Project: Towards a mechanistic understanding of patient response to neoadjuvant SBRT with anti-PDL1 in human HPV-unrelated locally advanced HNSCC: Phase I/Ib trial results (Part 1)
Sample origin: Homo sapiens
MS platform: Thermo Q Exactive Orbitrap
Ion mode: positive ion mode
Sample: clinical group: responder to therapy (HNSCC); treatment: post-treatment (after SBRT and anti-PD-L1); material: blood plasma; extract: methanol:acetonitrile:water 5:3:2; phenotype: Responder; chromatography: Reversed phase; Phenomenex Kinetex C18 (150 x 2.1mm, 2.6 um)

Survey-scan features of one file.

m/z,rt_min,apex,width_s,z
432.238,2.11,2.8e5,3,1
460.269,2.11,1.8e5,2,1
453.167,2.11,4.4e4,4,-
119.086,2.11,3.9e4,4,-
295.190,2.11,2.8e4,2,-
282.279,2.11,2.1e4,8,-
708.415,2.11,1.2e4,2,-
300.290,2.11,1.2e4,2,-
354.318,2.11,6.3e3,4,-
122.060,2.11,6.0e3,6,-
172.169,2.12,2.5e4,3,-
422.326,2.12,1.5e4,3,-
806.452,2.13,1.7e5,3,1
678.405,2.13,1.1e5,2,1
811.407,2.13,8.2e4,3,1
683.361,2.13,6.3e4,3,1
225.196,2.13,5.0e4,6,-
286.143,2.13,4.6e4,2,1
372.310,2.13,3.4e4,2,-
789.426,2.13,2.9e4,2,1
836.462,2.13,2.6e4,3,1
841.418,2.13,1.7e4,2,1
706.436,2.13,1.7e4,2,-
634.379,2.13,1.6e4,3,-
153.139,2.13,9.6e3,6,-
299.148,2.13,7.7e3,3,-
304.299,2.14,7.3e4,3,1
137.132,2.14,1.2e4,5,-
179.106,2.14,8.1e3,5,-
81.071,2.14,7.6e3,7,-
184.169,2.15,1.6e4,3,-
212.201,2.16,1.2e5,2,1
437.193,2.16,5.3e4,5,1
281.138,2.16,2.2e4,5,-
795.570,2.16,1.2e4,7,-
207.138,2.16,8.1e3,3,-
792.552,2.16,7.4e3,6,-
802.533,2.16,7.0e3,2,-
743.539,2.16,6.3e3,4,-
161.132,2.16,8.2e4,2,-
267.075,2.16,1.5e4,3,-
251.102,2.16,1.4e4,3,-
83.082,2.16,1.2e4,5,-
258.279,2.16,1.2e4,3,-
418.243,2.17,1.0e5,3,1
864.494,2.17,4.2e4,3,1
401.217,2.17,4.1e4,3,-
423.198,2.17,2.6e4,3,-
112.896,2.17,1.4e4,6,-
736.446,2.17,1.3e4,3,-
798.536,2.17,9.0e3,9,-
281.052,2.17,7.6e3,6,-
869.449,2.18,2.9e4,3,1
398.326,2.18,2.5e4,4,-
302.232,2.18,1.2e4,4,-
285.206,2.18,8.3e3,4,-
256.300,2.19,1.0e5,4,1
149.060,2.19,8.6e3,3,-
352.357,2.20,2.4e4,8,-
279.206,2.20,1.6e4,2,-
342.336,2.20,7.7e3,7,-
170.096,2.20,6.5e3,4,-
195.101,2.21,9.8e3,2,-
190.108,2.21,6.2e3,4,-
424.342,2.22,1.2e5,4,1
829.553,2.22,8.3e3,10,-
356.070,2.22,6.6e3,5,-
133.086,2.22,5.7e3,3,-
604.332,2.23,1.6e5,3,1
281.165,2.23,3.6e4,4,-
625.262,2.23,2.3e4,2,-
632.363,2.23,2.3e4,2,-
897.481,2.23,1.8e4,1,-
892.525,2.23,1.7e4,2,-
298.346,2.23,1.5e4,2,-
315.093,2.23,6.9e3,11,-
174.149,2.23,6.1e3,8,-
609.287,2.24,7.5e4,3,1
85.068,2.25,8.8e3,6,-
391.108,2.25,6.3e3,3,-
429.248,2.25,3.5e5,2,1
474.306,2.25,2.4e5,2,1
467.204,2.25,9.2e4,2,-
550.628,2.25,1.2e4,9,-
696.649,2.25,1.0e4,6,-
391.284,2.25,8.0e3,6,-
538.149,2.25,5.4e3,6,-
172.097,2.27,7.5e3,7,-
82.639,2.28,1.7e4,3,-
83.040,2.28,1.6e4,3,-
156.102,2.28,1.0e4,8,-
180.065,2.28,7.7e3,7,-
66.035,2.28,6.1e3,4,-
267.172,2.28,6.7e4,2,-
146.117,2.28,4.6e4,2,-
136.076,2.28,1.8e4,4,-
145.097,2.28,9.3e3,9,-
119.082,2.28,8.9e3,6,-
118.064,2.28,8.8e3,3,-
141.014,2.28,8.6e3,4,-
139.158,2.28,8.6e3,5,-
158.056,2.28,6.5e3,3,-
232.985,2.29,2.1e4,8,-
73.077,2.30,7.2e3,5,-
192.088,2.30,6.4e3,4,-
140.035,2.30,6.4e3,6,-
95.086,2.30,6.2e3,2,-
134.045,2.31,7.8e3,3,-
194.081,2.31,7.0e3,5,-
170.117,2.31,1.0e4,10,-
200.201,2.31,7.5e3,4,-
151.087,2.31,6.3e3,3,-
241.074,2.32,1.0e4,2,-
220.083,2.32,5.6e3,3,-
637.319,2.33,3.4e5,2,1
653.292,2.33,5.4e4,2,-
332.331,2.33,4.6e4,3,-
660.394,2.33,3.8e4,2,-
85.068,2.33,1.7e4,5,-
399.250,2.33,1.5e4,2,-
272.258,2.33,1.2e4,3,-
402.358,2.33,1.1e4,2,-
121.975,2.33,9.0e3,3,-
797.585,2.33,8.5e3,3,-
86.037,2.33,6.1e3,2,-
118.065,2.33,9.7e3,6,-
400.342,2.35,7.5e4,2,1
556.174,2.35,8.7e3,5,-
279.159,2.35,8.1e4,2,1
149.023,2.35,7.8e4,2,-
301.141,2.35,2.7e4,1,-
205.086,2.35,1.9e4,2,-
550.628,2.35,1.3e4,10,-
190.050,2.35,1.2e4,6,-
124.076,2.35,1.1e4,16,-
497.342,2.35,1.0e4,5,-
172.169,2.35,7.4e3,6,-
136.075,2.36,1.9e4,5,-
132.066,2.36,1.3e4,25,-
228.232,2.36,1.2e4,7,-
156.102,2.36,1.0e4,7,-
240.232,2.36,8.5e3,3,-
206.058,2.36,8.3e3,13,-
85.061,2.36,7.9e3,5,-
101.043,2.37,5.8e4,26,-
118.069,2.37,3.0e4,33,-
669.175,2.37,1.1e4,15,-
67.030,2.37,8.0e3,6,-
145.041,2.37,7.5e3,5,-
85.053,2.38,1.1e4,7,-
159.084,2.38,9.9e3,17,-
426.357,2.38,2.0e5,2,1
127.039,2.39,1.3e5,23,-
113.060,2.39,8.4e4,16,-
389.111,2.39,4.6e4,18,-
83.040,2.39,2.8e4,6,-
83.081,2.39,2.4e4,7,-
299.079,2.39,1.8e4,8,-
224.067,2.39,1.7e4,27,-
122.059,2.39,1.7e4,3,-
611.166,2.39,1.5e4,9,-
118.065,2.39,1.4e4,4,-
391.284,2.39,1.3e4,7,-
595.156,2.39,1.3e4,22,-
160.097,2.39,1.2e4,28,-
241.074,2.39,1.2e4,4,-
203.092,2.39,1.1e4,5,-
162.066,2.39,1.1e4,22,-
429.089,2.39,1.0e4,6,-
114.103,2.39,1.0e4,10,-
178.097,2.39,1.0e4,5,-
182.081,2.39,9.8e3,18,-
110.035,2.39,8.1e3,3,-
129.046,2.40,1.9e4,10,-
207.033,2.40,1.3e4,5,-
134.045,2.40,1.3e4,10,-
140.126,2.40,1.2e4,22,-
184.957,2.40,1.1e4,28,-
630.192,2.40,1.1e4,5,-
126.074,2.40,9.3e3,11,-
154.050,2.40,9.1e3,3,-
126.091,2.40,8.0e3,5,-
284.331,2.41,2.4e4,4,-
326.378,2.41,1.8e4,3,-
665.350,2.42,2.9e5,2,1
681.324,2.42,4.5e4,2,-
688.426,2.42,3.6e4,2,-
83.041,2.42,2.8e4,4,-
643.368,2.42,2.0e4,2,-
115.070,2.42,1.5e4,20,-
161.078,2.42,1.4e4,4,-
234.098,2.42,1.3e4,6,-
72.058,2.42,1.2e4,7,-
101.048,2.42,1.1e4,16,-
86.037,2.42,1.0e4,14,-
269.107,2.42,9.5e3,9,-
115.039,2.42,2.5e4,23,-
153.077,2.42,2.4e4,13,-
85.068,2.42,1.8e4,27,-
192.101,2.42,1.1e4,14,-
374.098,2.42,1.1e4,18,-
315.093,2.42,1.0e4,6,-
180.065,2.42,9.3e3,6,-
281.247,2.42,9.1e3,4,-
140.035,2.42,8.8e3,12,-
168.113,2.42,8.7e3,6,-
126.030,2.42,8.5e3,11,-
127.074,2.42,8.4e3,5,-
121.051,2.42,7.7e3,5,-
238.130,2.43,1.6e5,20,-
182.985,2.43,1.3e5,2,-
143.034,2.43,6.7e4,10,-
128.045,2.43,1.5e4,16,-
142.050,2.43,1.4e4,32,-
189.113,2.43,1.4e4,13,-
196.119,2.43,1.3e4,14,-
216.088,2.43,1.3e4,21,-
156.065,2.43,1.2e4,17,-
151.087,2.43,1.2e4,12,-
356.070,2.43,1.1e4,11,-
155.106,2.43,1.1e4,13,-
227.104,2.43,1.0e4,8,-
200.201,2.43,9.8e3,2,-
133.086,2.43,8.4e3,4,-
83.486,2.44,2.0e4,6,-
152.071,2.44,1.8e4,16,-
281.051,2.44,1.4e4,19,-
121.059,2.44,1.2e4,9,-
122.084,2.44,1.0e4,12,-
538.149,2.44,1.0e4,8,-
192.088,2.44,1.0e4,6,-
162.077,2.44,1.0e4,13,-
158.056,2.44,9.2e3,3,-
104.107,2.44,2.5e5,4,-
136.076,2.46,1.6e4,23,-
119.082,2.46,1.1e4,7,-
299.061,2.46,1.0e4,21,-
134.060,2.46,9.6e3,3,-
128.043,2.47,1.0e4,17,-
120.081,2.47,7.6e3,3,-
112.896,2.48,1.1e4,2,-
160.080,2.49,8.8e3,6,-
118.065,2.49,9.5e3,5,-
138.906,2.49,7.8e3,4,-
180.113,2.49,6.2e3,4,-
67.030,2.50,1.1e4,7,-
161.078,2.50,1.1e4,3,-
147.079,2.50,1.1e4,16,-
132.003,2.51,1.2e4,8,-
257.114,2.51,9.8e3,10,-
153.139,2.51,7.6e3,4,-
281.165,2.51,6.6e3,3,-
610.183,2.51,3.3e4,7,1
343.295,2.51,2.9e4,7,-
704.577,2.51,1.7e4,8,-
721.556,2.51,1.6e4,9,-
763.593,2.51,1.3e4,8,-
811.667,2.51,1.0e4,4,-
675.543,2.51,1.0e4,5,-
216.124,2.51,1.0e4,7,-
725.555,2.51,1.0e4,5,-
86.072,2.51,9.3e3,3,-
556.174,2.51,9.2e3,4,-
189.077,2.51,9.1e3,2,-
204.124,2.51,8.4e3,7,-
206.057,2.51,7.3e3,3,-
154.093,2.51,7.2e3,3,-
149.090,2.51,7.2e3,3,-
771.571,2.52,1.3e4,7,-
169.072,2.52,1.0e4,16,-
158.056,2.52,8.5e3,4,-
171.138,2.52,7.3e3,5,-
192.088,2.53,9.9e3,2,-
207.033,2.53,1.0e4,6,-
654.331,2.54,8.3e4,2,1
133.076,2.54,7.6e3,4,-
178.072,2.54,7.1e3,5,-
324.326,2.55,2.9e4,4,-
682.363,2.55,2.2e4,2,-
279.232,2.55,1.9e4,2,-
240.232,2.55,1.8e4,4,-
742.535,2.55,1.5e4,7,-
733.556,2.55,1.2e4,8,-
785.651,2.55,1.2e4,9,-
797.585,2.55,1.1e4,5,-
829.554,2.55,1.1e4,3,-
736.574,2.55,1.1e4,4,-
798.539,2.55,1.1e4,4,-
228.232,2.55,9.8e3,6,-
813.618,2.55,9.4e3,3,-
116.053,2.55,7.7e3,3,-
702.561,2.55,7.3e3,7,-
137.065,2.55,1.1e4,14,-
356.070,2.55,9.0e3,7,-
126.030,2.56,1.2e4,5,-
145.097,2.56,1.0e4,12,-
115.076,2.56,1.0e4,12,-
544.337,2.56,9.3e3,4,-
130.098,2.56,9.2e3,11,-
182.081,2.57,8.8e3,6,-
87.045,2.57,1.3e4,29,-
256.263,2.57,1.2e4,8,-
160.080,2.57,1.2e4,5,-
192.088,2.57,9.0e3,6,-
180.113,2.57,7.8e3,3,-
113.060,2.58,6.4e4,22,-
83.487,2.58,2.1e4,9,-
269.107,2.58,1.0e4,3,-
189.077,2.58,1.0e4,10,-
429.088,2.58,9.8e3,3,-
85.062,2.58,8.5e3,2,-
106.040,2.58,8.0e3,2,-
169.086,2.58,7.9e3,3,-
152.045,2.58,7.9e3,4,-
83.081,2.59,2.7e4,15,-
468.389,2.59,1.7e4,6,-
297.242,2.59,1.5e4,9,-
156.102,2.59,1.2e4,8,-
118.065,2.59,1.2e4,3,-
114.043,2.59,1.2e4,16,-
391.284,2.59,1.1e4,6,-
125.058,2.59,1.1e4,2,-
159.084,2.59,1.1e4,9,-
147.079,2.59,1.1e4,5,-
127.106,2.59,1.0e4,4,-
140.036,2.59,1.0e4,5,-
114.079,2.59,9.4e3,12,-
142.123,2.59,8.4e3,7,-
86.072,2.59,8.0e3,3,-
281.247,2.59,7.8e3,6,-
72.058,2.59,7.6e3,5,-
127.112,2.59,7.1e3,3,-
206.058,2.59,6.9e3,4,-
135.003,2.59,2.0e4,28,-
132.987,2.59,1.4e4,24,-
134.045,2.59,1.1e4,6,-
169.145,2.59,8.8e3,5,-
254.248,2.60,9.9e3,2,-
180.065,2.60,8.9e3,14,-
219.107,2.61,9.0e3,5,-
158.056,2.61,9.2e3,3,-
101.048,2.62,1.3e4,12,-
110.035,2.62,9.1e3,7,-
122.084,2.63,1.1e4,12,-
67.030,2.63,1.1e4,3,-
147.056,2.63,9.4e3,3,-
281.052,2.63,8.9e3,3,-
155.118,2.63,8.6e3,2,-
424.363,2.63,1.2e4,5,-
428.373,2.64,3.6e4,4,-
108.081,2.64,2.7e4,3,-
380.337,2.64,1.8e4,5,-
112.896,2.64,1.6e4,8,-
336.311,2.64,1.4e4,2,-
742.535,2.64,1.2e4,13,-
132.003,2.64,1.1e4,4,-
138.906,2.64,9.9e3,7,-
680.479,2.65,1.7e4,9,-
830.564,2.65,1.6e4,13,-
785.651,2.65,1.4e4,3,-
675.542,2.65,1.3e4,12,-
83.082,2.67,1.8e4,3,-
798.538,2.67,1.7e4,3,-
207.032,2.67,1.0e4,4,-
841.526,2.67,9.4e3,6,-
465.128,2.67,9.0e3,2,-
256.263,2.67,8.3e3,3,-
828.551,2.68,2.6e4,18,-
116.046,2.68,1.5e4,30,-
374.098,2.68,1.4e4,21,-
733.555,2.68,1.2e4,5,-
179.129,2.68,1.1e4,7,-
112.095,2.68,1.1e4,5,-
145.097,2.68,1.1e4,5,-
866.539,2.68,1.1e4,3,-
168.113,2.68,1.0e4,2,-
230.103,2.68,9.8e3,7,-
219.107,2.68,9.4e3,4,-
124.076,2.68,9.3e3,3,-
204.124,2.68,8.3e3,6,-
76.059,2.68,1.6e4,3,-
355.282,2.68,1.3e4,5,-
350.326,2.69,2.3e4,8,-
70.041,2.69,1.2e4,3,-
216.124,2.69,9.4e3,7,-
269.107,2.69,9.4e3,6,-
86.072,2.70,8.9e3,9,-
82.638,2.70,1.9e4,5,-
100.113,2.70,9.4e3,9,-
227.104,2.70,8.0e3,10,-
70.030,2.70,8.0e3,3,-
162.077,2.71,1.2e4,9,-
106.040,2.71,9.9e3,6,-
438.378,2.72,3.0e4,6,-
482.405,2.72,2.2e4,7,-
570.457,2.72,1.2e4,6,-
161.078,2.72,1.0e4,8,-
169.072,2.72,9.8e3,7,-
333.300,2.72,9.3e3,7,-
140.126,2.72,9.0e3,4,-
